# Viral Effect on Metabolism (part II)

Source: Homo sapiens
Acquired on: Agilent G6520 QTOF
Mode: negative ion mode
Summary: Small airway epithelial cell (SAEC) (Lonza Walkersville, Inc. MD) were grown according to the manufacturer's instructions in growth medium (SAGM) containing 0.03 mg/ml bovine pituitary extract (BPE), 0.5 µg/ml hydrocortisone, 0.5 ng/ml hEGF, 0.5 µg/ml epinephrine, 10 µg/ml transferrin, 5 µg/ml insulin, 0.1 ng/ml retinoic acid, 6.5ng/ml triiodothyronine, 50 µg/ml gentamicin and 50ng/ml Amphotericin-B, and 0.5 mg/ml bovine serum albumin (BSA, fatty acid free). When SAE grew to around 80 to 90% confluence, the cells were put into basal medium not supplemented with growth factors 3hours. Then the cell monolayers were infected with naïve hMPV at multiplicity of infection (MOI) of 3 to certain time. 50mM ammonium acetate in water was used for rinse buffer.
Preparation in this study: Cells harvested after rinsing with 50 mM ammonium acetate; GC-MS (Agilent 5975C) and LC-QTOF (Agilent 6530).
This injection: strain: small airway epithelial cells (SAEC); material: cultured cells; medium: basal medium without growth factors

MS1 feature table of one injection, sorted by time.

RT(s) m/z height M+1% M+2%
653 531.280 1.3e3 - -
654 248.051 2.2e3 - -
654 495.281 1.6e3 - -
654 337.232 1.6e3 - -
654 430.977 1.3e3 - -
654 498.272 1.3e3 - -
654 468.255 1.3e3 - -
655 517.285 2.2e3 - -
655 156.955 1.7e3 - -
655 557.311 1.3e3 - -
656 383.121 1.3e3 - -
657 501.272 2.0e3 - -
657 277.050 1.7e3 - -
657 543.297 1.5e3 - -
658 307.015 1.4e3 - -
658 380.976 1.4e3 - -
658 156.986 1.4e3 - -
659 463.284 2.3e3 - -
659 502.259 2.2e3 - -
659 347.091 1.2e3 - -
659 469.262 1.2e3 - -
660 215.039 1.7e3 - -
660 505.279 1.3e3 - -
661 156.952 2.1e3 - -
661 476.310 2.0e3 - -
662 287.224 1.9e3 - -
662 650.416 1.4e3 - -
662 491.275 1.3e3 - -
663 271.027 2.6e3 - -
664 134.974 2.1e3 - -
664 415.261 1.5e3 - -
664 621.360 1.5e3 - -
664 289.116 1.4e3 - -
665 327.016 1.8e3 - -
665 530.290 1.5e3 - -
665 311.172 1.4e3 - -
665 406.247 1.3e3 - -
666 171.103 1.6e3 - -
666 377.193 1.3e3 - -
666 354.854 1.2e3 - -
666 505.273 1.2e3 - -
667 305.041 1.3e3 - -
668 232.924 2.0e3 - -
668 564.341 1.7e3 - -
668 337.228 1.5e3 - -
669 538.321 1.6e3 - -
669 756.458 1.5e3 - -
669 369.104 1.4e3 - -
669 316.065 1.4e3 - -
670 330.986 2.4e3 - -
670 289.074 2.1e3 - -
670 445.267 1.4e3 - -
670 265.029 1.4e3 - -
671 488.276 2.4e3 - -
671 460.289 1.9e3 - -
671 476.318 1.9e3 - -
671 500.264 1.5e3 - -
671 234.051 1.5e3 - -
672 365.231 2.3e3 - -
672 94.982 1.8e3 - -
672 116.999 1.3e3 - -
673 286.045 1.7e3 - -
673 491.287 1.6e3 - -
673 557.317 1.4e3 - -
673 544.301 1.3e3 - -
674 565.328 1.8e3 - -
674 637.351 1.7e3 - -
674 516.278 1.5e3 - -
674 194.058 1.5e3 - -
675 516.284 1.7e3 - -
675 430.249 1.5e3 - -
675 492.290 1.4e3 - -
675 347.085 1.3e3 - -
675 600.377 1.2e3 - -
676 543.299 1.8e3 - -
676 276.050 1.7e3 - -
676 499.288 1.3e3 - -
676 250.037 1.2e3 - -
677 289.079 2.0e3 - -
677 235.183 1.8e3 - -
677 450.298 1.4e3 - -
677 468.265 1.3e3 - -
677 477.299 1.2e3 - -
678 494.297 2.5e3 - -
678 495.280 1.7e3 - -
678 490.287 1.6e3 - -
678 689.378 1.2e3 - -
679 420.246 1.7e3 - -
679 277.059 1.4e3 - -
679 756.457 1.4e3 - -
680 195.040 1.6e3 - -
680 530.299 1.5e3 - -
680 254.960 1.3e3 - -
682 263.044 2.5e3 - -
682 165.023 2.0e3 - -
682 537.331 1.5e3 - -
683 486.255 2.2e3 - -
683 471.260 2.0e3 - -
683 317.098 1.4e3 - -
684 221.029 2.2e3 - -
